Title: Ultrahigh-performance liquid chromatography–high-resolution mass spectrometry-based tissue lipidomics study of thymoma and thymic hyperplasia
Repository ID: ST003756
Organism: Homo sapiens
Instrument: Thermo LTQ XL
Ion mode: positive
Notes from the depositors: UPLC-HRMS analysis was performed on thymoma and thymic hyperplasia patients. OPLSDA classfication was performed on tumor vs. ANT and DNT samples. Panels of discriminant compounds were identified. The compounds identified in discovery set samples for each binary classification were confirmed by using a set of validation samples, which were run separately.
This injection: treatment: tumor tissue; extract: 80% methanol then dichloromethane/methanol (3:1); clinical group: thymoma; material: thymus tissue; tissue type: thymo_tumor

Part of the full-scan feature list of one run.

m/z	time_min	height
202.903	9.05	2.9e4
770.556	9.05	2.0e4
810.889	9.05	1.9e4
810.978	9.05	1.8e4
810.290	9.05	1.8e4
810.246	9.05	1.8e4
810.991	9.05	1.8e4
761.798	9.05	1.7e4
810.233	9.05	1.3e4
761.612	9.06	1.1e5
202.652	9.06	6.0e4
810.262	9.06	2.8e4
810.362	9.06	2.5e4
429.296	9.06	2.2e4
762.536	9.06	2.0e4
761.387	9.06	1.6e4
810.193	9.06	1.6e4
811.949	9.06	1.4e4
811.834	9.06	1.4e4
810.100	9.06	1.2e4
760.639	9.08	9.0e4
634.538	9.08	6.3e4
810.840	9.08	2.6e4
810.932	9.08	2.1e4
833.582	9.08	1.7e4
196.879	9.08	1.2e4
811.055	9.08	1.2e4
810.653	9.09	1.2e5
811.530	9.09	4.9e4
198.687	9.09	2.9e4
760.764	9.09	2.6e4
794.746	9.09	2.4e4
810.206	9.09	1.6e4
810.145	9.09	1.3e4
180.023	9.09	1.3e4
810.170	9.09	1.3e4
817.344	9.09	1.2e4
810.659	9.11	9.8e4
810.532	9.11	9.5e4
810.688	9.11	7.0e4
769.554	9.11	6.5e4
811.654	9.11	5.1e4
706.573	9.11	3.3e4
794.722	9.11	2.4e4
810.338	9.11	2.4e4
810.356	9.11	2.2e4
809.600	9.11	1.9e4
811.100	9.11	1.2e4
796.619	9.12	9.1e4
810.508	9.12	6.0e4
771.607	9.12	5.7e4
196.799	9.12	5.4e4
810.464	9.12	5.0e4
811.704	9.12	3.2e4
635.541	9.12	3.0e4
810.300	9.12	2.7e4
811.750	9.12	2.2e4
202.777	9.12	2.0e4
760.851	9.12	1.4e4
786.535	9.14	4.1e4
198.678	9.14	3.4e4
810.781	9.14	3.0e4
810.381	9.14	2.6e4
811.734	9.14	2.3e4
198.675	9.14	2.0e4
810.327	9.14	1.9e4
810.897	9.14	1.8e4
810.219	9.14	1.5e4
876.552	9.14	1.3e4
241.489	9.14	1.3e4
812.817	9.14	1.3e4
810.964	9.14	1.3e4
810.431	9.15	3.8e4
760.430	9.15	2.6e4
811.456	9.15	2.2e4
813.285	9.15	1.7e4
196.804	9.15	1.4e4
761.723	9.15	1.4e4
783.636	9.17	8.9e4
796.573	9.17	3.3e4
784.585	9.17	2.3e4
812.680	9.17	2.0e4
429.310	9.17	1.8e4
786.748	9.17	1.8e4
788.548	9.17	1.8e4
816.560	9.17	1.5e4
926.565	9.17	1.5e4
810.266	9.17	1.5e4
786.561	9.18	9.7e4
757.622	9.18	3.4e4
811.519	9.18	2.5e4
429.315	9.18	1.8e4
811.421	9.18	1.3e4
832.577	9.20	2.6e4
811.407	9.20	1.7e4
199.619	9.20	1.6e4
888.643	9.20	1.5e4
795.571	9.21	1.1e5
196.795	9.21	4.4e4
812.569	9.21	3.7e4
787.710	9.21	2.5e4
788.646	9.21	2.1e4
761.658	9.21	2.0e4
813.633	9.23	4.8e4
732.589	9.23	3.7e4
826.628	9.23	1.3e4
839.558	9.23	1.2e4
812.683	9.24	1.8e4
760.493	9.24	1.6e4
787.473	9.24	1.5e4
810.790	9.24	1.4e4
761.672	9.24	1.3e4
782.606	9.26	1.0e5
872.648	9.26	1.9e4
798.621	9.26	1.4e4
810.571	9.27	1.1e5
818.600	9.27	6.5e4
932.617	9.27	6.3e4
787.497	9.27	1.5e4
384.346	9.27	1.3e4
812.551	9.27	1.2e4
788.676	9.27	1.2e4
783.610	9.30	4.7e4
906.601	9.30	1.7e4
758.569	9.32	2.8e4
746.568	9.32	1.4e4
786.522	9.33	6.7e4
811.645	9.33	2.9e4
808.618	9.33	2.0e4
761.614	9.33	1.8e4
812.687	9.33	1.4e4
776.559	9.35	4.4e4
196.793	9.35	3.9e4
812.644	9.35	3.8e4
812.652	9.35	3.6e4
812.578	9.35	3.6e4
820.579	9.35	2.5e4
770.569	9.35	2.2e4
812.541	9.35	1.5e4
727.545	9.36	6.0e4
788.569	9.36	2.7e4
196.800	9.38	3.9e4
787.513	9.38	3.3e4
787.240	9.38	1.5e4
787.034	9.38	1.2e4
787.684	9.39	3.7e4
813.648	9.39	1.4e4
787.548	9.40	4.7e4
902.565	9.40	3.3e4
760.557	9.40	3.0e4
780.557	9.40	1.4e4
618.219	9.40	1.4e4
786.787	9.42	3.4e4
780.606	9.42	1.7e4
792.665	9.42	1.6e4
789.186	9.42	1.3e4
789.259	9.42	1.2e4
728.546	9.42	1.2e4
787.969	9.42	1.2e4
196.798	9.43	5.1e4
787.883	9.43	2.6e4
824.551	9.43	2.2e4
786.940	9.43	2.1e4
797.587	9.43	2.1e4
786.140	9.43	1.8e4
777.568	9.43	1.8e4
786.026	9.43	1.6e4
787.071	9.43	1.5e4
786.055	9.43	1.5e4
787.051	9.43	1.4e4
788.522	9.43	1.4e4
788.295	9.43	1.2e4
808.595	9.43	1.2e4
786.471	9.45	8.6e4
786.453	9.45	6.1e4
787.976	9.45	1.8e4
788.998	9.45	1.7e4
787.985	9.45	1.6e4
788.011	9.45	1.3e4
786.497	9.46	1.1e5
786.727	9.46	6.6e4
786.436	9.46	5.5e4
196.777	9.46	4.7e4
787.759	9.46	3.6e4
787.724	9.46	3.5e4
786.272	9.46	2.9e4
786.977	9.46	2.3e4
821.579	9.46	2.2e4
788.950	9.46	1.9e4
786.199	9.46	1.9e4
787.133	9.46	1.9e4
786.098	9.46	1.7e4
786.063	9.46	1.6e4
785.910	9.46	1.5e4
780.235	9.46	1.5e4
789.314	9.46	1.4e4
788.873	9.46	1.3e4
789.038	9.46	1.3e4
785.945	9.46	1.2e4
788.422	9.46	1.2e4
789.627	9.48	4.3e4
786.363	9.48	4.2e4
786.346	9.48	3.4e4
786.285	9.48	3.2e4
786.221	9.48	2.8e4
787.445	9.48	2.8e4
787.765	9.48	2.5e4
786.038	9.48	2.1e4
787.171	9.48	2.0e4
786.078	9.48	1.8e4
787.277	9.48	1.7e4
787.156	9.48	1.5e4
785.970	9.48	1.5e4
786.088	9.48	1.5e4
789.021	9.48	1.3e4
785.901	9.48	1.2e4
787.952	9.48	1.2e4
196.652	9.49	7.8e4
787.524	9.49	5.5e4
786.920	9.49	3.6e4
786.355	9.49	3.6e4
196.903	9.49	3.6e4
198.686	9.49	3.3e4
786.887	9.49	3.1e4
786.951	9.49	2.5e4
786.263	9.49	2.4e4
787.887	9.49	2.2e4
787.823	9.49	2.1e4
429.329	9.49	2.0e4
787.858	9.49	2.0e4
786.181	9.49	1.9e4
788.782	9.49	1.8e4
789.234	9.49	1.5e4
785.959	9.49	1.5e4
788.146	9.49	1.3e4
785.640	9.49	1.2e4
789.679	9.49	1.2e4
787.717	9.51	5.1e4
786.338	9.51	4.9e4
787.742	9.51	4.5e4
786.321	9.51	3.9e4
786.188	9.51	2.6e4
786.964	9.51	2.0e4
786.162	9.51	2.0e4
788.089	9.51	1.6e4
791.608	9.51	1.6e4
788.841	9.51	1.5e4
788.036	9.51	1.3e4
785.604	9.52	2.9e4
786.230	9.52	2.6e4
786.255	9.52	2.5e4
786.237	9.52	2.3e4
786.213	9.52	2.2e4
787.025	9.52	1.8e4
787.841	9.52	1.8e4
812.589	9.52	1.7e4
787.416	9.52	1.6e4
786.007	9.52	1.5e4
787.914	9.52	1.5e4
789.813	9.52	1.3e4
788.048	9.52	1.3e4
786.692	9.54	1.2e5
786.508	9.54	1.0e5
787.672	9.54	7.4e4
786.479	9.54	6.7e4
786.395	9.54	6.0e4
786.419	9.54	5.3e4
196.796	9.54	4.4e4
786.383	9.54	3.7e4
786.330	9.54	3.3e4
786.246	9.54	3.0e4
692.520	9.54	2.7e4
787.061	9.54	2.3e4
786.154	9.54	2.2e4
786.171	9.54	2.0e4
788.058	9.54	2.0e4
789.247	9.54	1.3e4
790.607	9.55	9.4e4
196.799	9.55	4.8e4
786.846	9.55	2.8e4
174.913	9.55	2.4e4
794.727	9.55	2.4e4
787.782	9.55	2.3e4
787.903	9.55	2.1e4
787.874	9.55	2.1e4
903.567	9.55	2.0e4
786.204	9.55	1.9e4
788.356	9.55	1.7e4
789.490	9.55	1.7e4
822.080	9.55	1.6e4
793.046	9.55	1.5e4
197.153	9.55	1.4e4
788.933	9.55	1.2e4
786.746	9.57	4.7e4
750.588	9.57	4.3e4
786.313	9.57	3.9e4
273.493	9.57	3.5e4
786.297	9.57	2.8e4
786.922	9.57	2.4e4
198.689	9.57	2.0e4
786.200	9.57	2.0e4
429.321	9.57	1.9e4
787.119	9.57	1.9e4
789.009	9.57	1.6e4
786.105	9.57	1.5e4
786.044	9.57	1.5e4
787.557	9.58	8.7e4
786.428	9.58	5.0e4
786.953	9.58	2.5e4
787.962	9.58	2.1e4
848.612	9.58	1.9e4
786.127	9.58	1.7e4
786.051	9.58	1.5e4
965.956	9.58	1.5e4
765.562	9.58	1.4e4
787.940	9.58	1.4e4
196.717	9.58	1.4e4
756.553	9.60	4.5e4
787.481	9.60	3.2e4
788.665	9.60	2.0e4
788.848	9.60	1.7e4
787.101	9.60	1.6e4
787.086	9.60	1.4e4
693.524	9.60	1.3e4
789.085	9.60	1.2e4
787.187	9.60	1.2e4
786.511	9.61	8.3e4
787.537	9.61	6.4e4
564.544	9.61	4.2e4
786.985	9.61	1.6e4
789.134	9.61	1.2e4
788.640	9.63	5.2e4
788.733	9.63	1.2e4
764.559	9.64	3.2e4
429.310	9.64	1.6e4
788.702	9.64	1.2e4
787.641	9.66	1.1e5
809.648	9.66	8.5e4
196.794	9.66	3.8e4
794.582	9.66	3.1e4
786.831	9.66	2.7e4
813.636	9.66	1.4e4
661.557	9.66	1.3e4
658.538	9.69	7.2e4
769.534	9.69	4.7e4
172.685	9.69	1.5e4
812.647	9.69	1.5e4
194.377	9.69	1.3e4
196.797	9.70	4.7e4
768.504	9.70	4.5e4
660.554	9.70	2.9e4
577.491	9.70	1.7e4
172.797	9.70	1.6e4
540.533	9.72	6.8e4
810.650	9.72	3.8e4
786.697	9.72	3.8e4
768.692	9.72	2.2e4
768.425	9.72	2.0e4
768.679	9.72	1.6e4
728.602	9.73	4.6e4
786.688	9.73	4.1e4
846.632	9.73	2.0e4
768.463	9.74	3.2e4
768.637	9.74	3.0e4
768.431	9.74	1.8e4
170.791	9.76	2.5e4
811.653	9.76	1.2e4
750.602	9.77	5.1e4
170.680	9.77	3.9e4
192.141	9.77	2.7e4
541.536	9.77	2.3e4
822.616	9.77	1.8e4
787.678	9.77	1.8e4
680.478	9.77	1.3e4
769.615	9.79	2.1e4
856.523	9.79	1.2e4
768.584	9.80	1.2e5
768.516	9.80	9.1e4
768.488	9.80	5.7e4
768.619	9.80	4.8e4
786.525	9.80	4.6e4
684.554	9.80	4.5e4
769.514	9.80	4.5e4
170.792	9.80	2.8e4
769.489	9.80	2.6e4
768.471	9.80	2.4e4
885.522	9.80	1.5e4
429.298	9.80	1.5e4
628.499	9.80	1.4e4
192.391	9.80	1.3e4
787.580	9.82	7.3e4
768.452	9.82	3.1e4
768.661	9.82	3.0e4
627.504	9.82	2.7e4
768.650	9.82	2.4e4
888.643	9.82	2.4e4
790.531	9.82	2.4e4
758.605	9.82	2.3e4
770.534	9.82	1.7e4
884.519	9.82	1.7e4
